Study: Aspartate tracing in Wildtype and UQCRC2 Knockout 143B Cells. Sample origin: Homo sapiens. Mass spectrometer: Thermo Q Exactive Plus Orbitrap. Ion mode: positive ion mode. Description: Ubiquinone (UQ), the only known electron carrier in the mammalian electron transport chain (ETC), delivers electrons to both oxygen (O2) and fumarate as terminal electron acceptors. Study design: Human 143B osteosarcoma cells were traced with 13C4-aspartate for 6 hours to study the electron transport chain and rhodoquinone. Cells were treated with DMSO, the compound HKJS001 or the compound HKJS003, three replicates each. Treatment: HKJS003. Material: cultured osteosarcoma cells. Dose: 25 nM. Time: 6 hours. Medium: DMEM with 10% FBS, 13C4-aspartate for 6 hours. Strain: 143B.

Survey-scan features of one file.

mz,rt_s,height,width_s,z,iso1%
156.102,272,1.6e5,26,-,-
264.081,272,1.1e5,29,-,-
105.954,272,1.0e5,13,-,-
475.169,272,7.5e4,27,-,-
492.271,272,7.5e4,16,-,-
192.102,272,6.2e4,36,-,-
295.226,272,5.6e4,41,-,-
115.123,272,5.1e4,16,-,-
179.091,272,4.5e4,52,-,-
200.128,272,4.4e4,12,-,-
283.114,272,4.0e4,19,-,-
149.020,272,3.4e4,26,-,-
124.076,274,2.0e5,29,-,-
178.122,274,1.8e5,87,-,-
447.213,274,1.8e5,17,1,24
172.097,274,9.9e4,91,-,-
469.196,274,8.5e4,17,-,-
228.103,274,8.3e4,17,-,-
483.192,274,7.8e4,19,-,-
245.117,274,7.8e4,22,-,-
225.196,274,6.3e4,366,-,-
446.217,274,5.1e4,14,-,-
136.076,274,5.0e4,16,-,-
160.097,275,1.2e5,27,-,-
257.149,275,6.5e4,77,-,-
346.073,275,5.5e4,22,-,-
495.147,275,5.2e4,14,-,-
405.199,275,3.9e4,10,-,-
151.086,275,3.8e4,23,-,-
98.023,277,9.0e4,20,-,-
137.046,277,6.2e4,20,-,-
267.195,277,4.9e4,109,-,-
235.205,277,4.1e4,23,-,-
152.100,277,4.0e4,29,-,-
454.190,277,3.9e4,25,-,-
161.132,277,3.4e4,14,-,-
87.100,278,7.6e4,41,-,-
105.045,278,7.4e4,211,-,-
146.117,278,6.3e4,30,-,-
139.086,278,5.9e4,12,-,-
